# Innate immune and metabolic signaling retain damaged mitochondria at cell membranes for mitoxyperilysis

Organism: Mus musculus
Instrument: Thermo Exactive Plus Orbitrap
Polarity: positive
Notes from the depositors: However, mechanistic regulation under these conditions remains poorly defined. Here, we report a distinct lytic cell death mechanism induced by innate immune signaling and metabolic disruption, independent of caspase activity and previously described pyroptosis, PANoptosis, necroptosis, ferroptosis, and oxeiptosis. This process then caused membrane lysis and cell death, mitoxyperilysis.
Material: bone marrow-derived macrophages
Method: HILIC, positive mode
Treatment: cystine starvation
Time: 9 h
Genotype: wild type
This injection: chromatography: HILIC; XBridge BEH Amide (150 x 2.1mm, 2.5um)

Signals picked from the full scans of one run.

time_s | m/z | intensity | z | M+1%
597 | 718.5721 | 3.2e5 | - | -
597 | 290.2067 | 2.2e5 | - | -
599 | 272.1308 | 9.1e5 | 1 | 13
599 | 734.5681 | 8.0e5 | - | -
599 | 744.5518 | 5.4e5 | 1 | 51
602 | 706.5356 | 1.8e6 | 1 | 44
602 | 718.5357 | 5.2e5 | 1 | 42
602 | 378.1472 | 5.1e5 | - | -
602 | 704.5198 | 4.4e5 | - | -
602 | 205.0969 | 2.2e5 | - | -
602 | 720.5522 | 2.2e5 | - | -
604 | 61.0398 | 2.4e6 | - | -
604 | 138.0913 | 1.6e6 | - | -
604 | 464.2820 | 2.3e5 | - | -
606 | 82.9448 | 2.4e6 | - | -
606 | 230.2474 | 2.0e6 | 1 | 13
606 | 256.8201 | 9.0e5 | - | -
606 | 271.2624 | 8.0e5 | - | -
606 | 254.8231 | 7.0e5 | - | -
606 | 198.8619 | 6.7e5 | - | -
606 | 530.2870 | 6.5e5 | - | -
606 | 196.8649 | 6.3e5 | - | -
606 | 353.1155 | 6.2e5 | - | -
606 | 258.8171 | 4.5e5 | - | -
606 | 291.1153 | 4.3e5 | - | -
606 | 811.6660 | 3.4e5 | 1 | 48
606 | 314.7784 | 3.2e5 | - | -
606 | 396.1974 | 3.0e5 | - | -
606 | 200.8590 | 2.4e5 | - | -
606 | 372.7370 | 2.2e5 | - | -
606 | 312.7814 | 2.1e5 | - | -
609 | 705.5878 | 2.9e6 | 1 | 39
609 | 155.1541 | 2.3e6 | 1 | 8
609 | 785.6499 | 6.7e5 | 1 | 55
609 | 471.2262 | 5.8e5 | - | -
609 | 381.1614 | 5.3e5 | - | -
609 | 508.3026 | 3.7e5 | - | -
609 | 217.1543 | 3.1e5 | - | -
609 | 727.5704 | 2.7e5 | - | -
611 | 144.9821 | 3.2e6 | - | -
611 | 323.1084 | 2.4e6 | 1 | 12
611 | 663.4518 | 2.3e6 | - | -
611 | 150.0582 | 1.6e6 | - | -
611 | 123.0552 | 1.5e6 | - | -
611 | 181.1697 | 1.3e6 | - | -
611 | 736.5406 | 1.1e6 | 1 | 45
611 | 178.1588 | 1.1e6 | - | -
611 | 148.1120 | 1.0e6 | - | -
611 | 199.1803 | 9.4e5 | - | -
611 | 368.1662 | 8.2e5 | - | -
611 | 345.0903 | 5.9e5 | - | -
611 | 204.1493 | 5.3e5 | - | -
611 | 103.9555 | 5.0e5 | - | -
611 | 121.9661 | 3.8e5 | - | -
611 | 367.1318 | 3.7e5 | - | -
611 | 176.1432 | 3.6e5 | - | -
611 | 123.0803 | 3.5e5 | - | -
611 | 197.1647 | 3.4e5 | - | -
611 | 253.1177 | 2.8e5 | - | -
611 | 110.0712 | 2.4e5 | - | -
611 | 256.8498 | 2.3e5 | - | -
611 | 448.1504 | 2.1e5 | - | -
614 | 426.1683 | 9.9e5 | 1 | 24
614 | 309.1258 | 9.9e5 | 1 | 15
614 | 184.0729 | 4.9e5 | - | -
616 | 731.6038 | 2.8e6 | 1 | 46
616 | 729.5881 | 3.3e5 | - | -
616 | 753.5843 | 2.9e5 | - | -
618 | 717.5879 | 9.1e5 | 1 | 43
618 | 351.9791 | 2.8e5 | 2 | 41
621 | 701.5569 | 3.1e6 | 1 | 38
621 | 316.2109 | 2.0e6 | - | -
621 | 428.3725 | 1.9e6 | 1 | 27
621 | 783.5124 | 1.6e6 | 1 | 42
621 | 124.9998 | 1.1e6 | - | -
621 | 243.1823 | 6.3e5 | 2 | 42
621 | 81.0447 | 5.5e5 | - | -
621 | 761.6244 | 5.2e5 | 1 | 49
621 | 726.0563 | 4.8e5 | - | -
621 | 485.3577 | 4.3e5 | - | -
621 | 841.4702 | 3.2e5 | 1 | 51
621 | 282.1856 | 2.5e5 | - | -
621 | 352.2299 | 2.2e5 | - | -
621 | 338.4202 | 2.1e5 | - | -
623 | 226.1910 | 2.3e6 | 1 | 12
623 | 118.0861 | 1.1e6 | - | -
623 | 253.2380 | 6.7e5 | - | -
623 | 479.3237 | 4.8e5 | - | -
623 | 711.5383 | 3.6e5 | - | -
623 | 463.3286 | 2.9e5 | - | -
623 | 338.6210 | 2.2e5 | - | -
626 | 697.5228 | 6.1e5 | - | -
626 | 281.1849 | 2.2e5 | - | -
628 | 267.1445 | 8.7e5 | 1 | 15
628 | 293.1900 | 2.6e5 | - | -
630 | 263.1052 | 4.7e5 | - | -
630 | 374.2275 | 2.8e5 | - | -
633 | 331.2039 | 3.1e5 | - | -
635 | 240.0451 | 1.1e6 | - | -
635 | 508.3753 | 9.4e5 | 1 | 30
635 | 398.3253 | 8.9e5 | - | -
635 | 137.0457 | 8.5e5 | - | -
635 | 134.0599 | 7.4e5 | - | -
635 | 408.2117 | 6.6e5 | - | -
635 | 386.3254 | 6.2e5 | - | -
635 | 451.2177 | 2.9e5 | - | -
635 | 453.2698 | 2.8e5 | - | -
637 | 836.5392 | 1.3e6 | 1 | 55
637 | 834.5227 | 3.4e5 | 1 | 44
637 | 242.0422 | 3.2e5 | - | -
637 | 192.1381 | 3.1e5 | - | -
637 | 858.5216 | 2.7e5 | - | -
640 | 506.3596 | 6.2e5 | - | -
640 | 494.3596 | 5.0e5 | - | -
642 | 372.3097 | 2.8e6 | 1 | 22
642 | 785.6497 | 1.6e6 | 1 | 55
642 | 419.7737 | 5.7e5 | - | -
642 | 811.6658 | 5.1e5 | 1 | 56
642 | 799.6653 | 5.1e5 | 1 | 48
642 | 326.3770 | 4.8e5 | - | -
642 | 651.5326 | 3.4e5 | - | -
642 | 192.0514 | 3.1e5 | - | -
642 | 194.0810 | 2.8e5 | - | -
642 | 611.5375 | 2.4e5 | - | -
642 | 130.1225 | 2.2e5 | - | -
645 | 887.5611 | 2.5e6 | 1 | 56
645 | 787.6657 | 2.1e6 | 1 | 46
645 | 544.3389 | 2.1e6 | 1 | 36
645 | 280.1847 | 9.9e5 | 3 | 67
645 | 360.3613 | 9.7e5 | 1 | 25
645 | 885.5438 | 9.2e5 | - | -
645 | 759.6338 | 8.7e5 | 1 | 34
645 | 251.0768 | 5.8e5 | - | -
645 | 368.3511 | 5.5e5 | - | -
645 | 298.3459 | 5.2e5 | - | -
645 | 488.3103 | 4.7e5 | - | -
645 | 85.0395 | 3.9e5 | - | -
645 | 719.5670 | 3.0e5 | - | -
645 | 653.5486 | 2.9e5 | - | -
645 | 262.2271 | 2.9e5 | - | -
645 | 786.5253 | 2.3e5 | - | -
645 | 166.0861 | 2.1e5 | - | -
647 | 332.3301 | 3.1e6 | 1 | 24
647 | 270.3148 | 1.4e6 | 1 | 16
647 | 717.5875 | 1.2e6 | 1 | 45
647 | 124.9997 | 1.1e6 | - | -
647 | 552.4019 | 8.9e5 | - | -
647 | 566.4530 | 4.3e5 | - | -
647 | 178.1224 | 2.7e5 | - | -
647 | 259.2050 | 2.5e5 | - | -
647 | 185.0764 | 2.2e5 | - | -
649 | 725.5541 | 2.2e6 | 1 | 47
649 | 701.5564 | 2.1e6 | 1 | 48
649 | 629.5489 | 1.7e6 | 1 | 47
649 | 599.5022 | 1.2e6 | 1 | 50
649 | 550.3863 | 1.1e6 | - | -
649 | 486.2945 | 1.1e6 | - | -
649 | 342.3355 | 9.4e5 | 1 | 32
649 | 212.1754 | 8.6e5 | - | -
649 | 242.3818 | 7.6e5 | - | -
649 | 340.3199 | 6.9e5 | - | -
649 | 452.3126 | 6.9e5 | - | -
649 | 876.5555 | 5.3e5 | - | -
649 | 136.0215 | 3.5e5 | - | -
649 | 881.5116 | 2.9e5 | - | -
649 | 418.1420 | 2.3e5 | - | -
649 | 215.1427 | 2.2e5 | - | -
652 | 351.3489 | 3.1e6 | 1 | 27
652 | 689.5563 | 2.5e6 | 1 | 43
652 | 304.2989 | 2.2e6 | 1 | 20
652 | 336.3129 | 1.9e6 | 1 | 20
652 | 538.3861 | 1.3e6 | - | -
652 | 813.5426 | 6.8e5 | - | -
652 | 568.3380 | 6.8e5 | - | -
652 | 240.2681 | 6.1e5 | - | -
652 | 886.5470 | 5.1e5 | - | -
652 | 420.3179 | 4.7e5 | - | -
652 | 570.3541 | 4.4e5 | - | -
652 | 548.3706 | 3.1e5 | - | -
652 | 251.7322 | 3.1e5 | - | -
652 | 64.6009 | 2.7e5 | - | -
652 | 314.3044 | 2.5e5 | - | -
652 | 114.1274 | 2.1e5 | - | -
654 | 546.3527 | 3.3e6 | 1 | 24
654 | 603.5334 | 3.0e6 | 1 | 53
654 | 400.3409 | 2.8e6 | - | -
654 | 460.2788 | 2.1e6 | - | -
654 | 71.0853 | 1.4e6 | - | -
654 | 86.0962 | 7.4e5 | - | -
654 | 242.3840 | 7.0e5 | - | -
654 | 601.5180 | 6.9e5 | 1 | 54
654 | 85.1009 | 5.5e5 | - | -
654 | 502.2913 | 5.4e5 | - | -
654 | 760.5085 | 4.1e5 | 1 | 42
654 | 184.1807 | 3.5e5 | - | -
654 | 71.0847 | 2.8e5 | - | -
654 | 164.1389 | 2.6e5 | - | -
654 | 242.2427 | 2.5e5 | - | -
654 | 861.5433 | 2.3e5 | - | -
656 | 788.5403 | 1.9e6 | 1 | 56
